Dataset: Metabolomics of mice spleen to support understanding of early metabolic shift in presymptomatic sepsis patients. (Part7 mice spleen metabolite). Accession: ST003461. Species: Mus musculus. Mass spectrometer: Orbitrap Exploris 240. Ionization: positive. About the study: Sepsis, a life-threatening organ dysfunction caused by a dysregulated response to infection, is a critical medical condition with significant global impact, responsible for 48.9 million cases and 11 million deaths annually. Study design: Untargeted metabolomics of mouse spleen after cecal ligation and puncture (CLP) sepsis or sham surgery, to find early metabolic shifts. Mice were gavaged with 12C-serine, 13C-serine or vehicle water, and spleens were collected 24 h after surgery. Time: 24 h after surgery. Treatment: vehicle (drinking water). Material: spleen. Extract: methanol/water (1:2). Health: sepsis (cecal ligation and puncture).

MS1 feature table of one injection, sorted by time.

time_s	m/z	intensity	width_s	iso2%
352	737.396	3.1e5	5	-
353	459.747	5.5e5	3	-
353	235.111	4.2e5	3	-
353	481.784	3.3e5	3	-
353	389.239	3.2e5	3	-
353	255.131	2.5e6	3	-
353	306.145	2.2e6	3	-
353	585.851	1.4e6	3	-
353	290.171	1.3e6	3	-
353	435.281	1.3e6	3	-
353	531.774	9.1e5	3	-
353	215.139	8.7e5	3	-
353	457.263	7.1e5	3	-
353	502.257	6.9e5	3	-
353	312.192	4.9e5	3	-
353	502.298	4.9e5	3	-
353	187.144	4.1e5	3	-
353	418.229	3.1e5	3	-
353	482.035	3.0e5	4	-
354	424.699	1.7e6	3	-
354	381.211	1.6e6	3	-
354	384.772	1.1e6	3	-
354	438.255	5.2e5	3	-
354	628.688	5.0e5	3	-
354	417.781	3.7e5	3	-
354	669.365	3.2e5	3	-
354	415.255	3.1e5	3	-
354	442.302	3.0e5	3	-
355	281.099	2.6e6	3	-
355	547.809	1.8e6	3	-
355	544.322	1.4e6	3	-
355	333.192	1.2e6	3	-
355	792.048	9.6e5	3	-
355	730.386	8.5e5	3	-
355	528.788	7.7e5	3	-
355	604.349	6.2e5	3	-
355	300.192	5.0e5	5	-
355	393.212	4.8e5	3	-
355	660.208	4.8e5	3	-
355	791.848	4.4e5	4	-
355	331.198	4.2e5	3	-
355	445.771	3.6e5	3	-
355	660.043	3.0e5	3	-
355	594.026	1.7e6	3	-
355	320.124	1.2e6	3	-
355	318.202	9.6e5	3	-
355	792.249	9.0e5	3	-
355	792.450	7.1e5	3	-
355	660.376	7.0e5	3	-
355	253.128	6.3e5	3	-
355	665.723	4.8e5	3	-
355	792.649	4.4e5	3	-
355	436.237	4.2e5	4	-
355	734.743	4.1e5	3	-
355	340.184	3.6e5	3	-
355	660.710	3.0e5	3	-
355	269.160	2.9e5	3	-
356	304.187	1.2e6	5	-
356	276.181	7.6e5	3	-
356	330.179	4.3e5	3	-
356	326.169	4.3e5	5	-
356	416.287	3.2e5	7	-
357	304.150	2.7e6	3	-
357	466.273	1.7e6	3	-
357	345.145	1.0e6	3	-
357	470.236	3.6e5	2	-
357	376.187	3.0e5	3	-
357	253.152	2.6e6	3	-
357	313.122	2.0e6	4	-
357	261.090	1.8e6	3	-
357	365.182	8.9e5	4	-
357	476.248	7.7e5	3	-
357	328.187	7.4e5	3	-
357	246.091	4.7e5	3	-
357	185.165	4.5e5	3	-
357	232.168	4.4e5	3	-
357	331.095	3.6e5	3	-
357	534.350	3.5e5	6	-
357	380.229	3.0e5	3	-
358	199.144	1.9e6	3	-
358	518.355	1.8e6	3	-
358	442.747	1.3e6	3	-
358	310.174	1.3e6	3	-
358	357.213	1.2e6	3	-
358	580.691	8.4e5	3	-
358	623.036	6.3e5	3	-
359	361.198	2.3e6	3	-
359	462.288	2.3e6	3	-
359	325.139	1.1e6	3	-
359	334.161	9.5e5	3	-
359	330.202	8.8e5	4	-
359	837.447	7.8e5	3	-
359	465.780	7.2e5	5	-
359	369.213	5.8e5	3	-
359	692.371	4.9e5	3	-
359	246.145	4.5e5	3	-
359	74.599	2.0e6	2	-
359	678.382	2.0e6	3	-
359	504.294	1.8e6	3	-
359	689.027	1.8e6	3	-
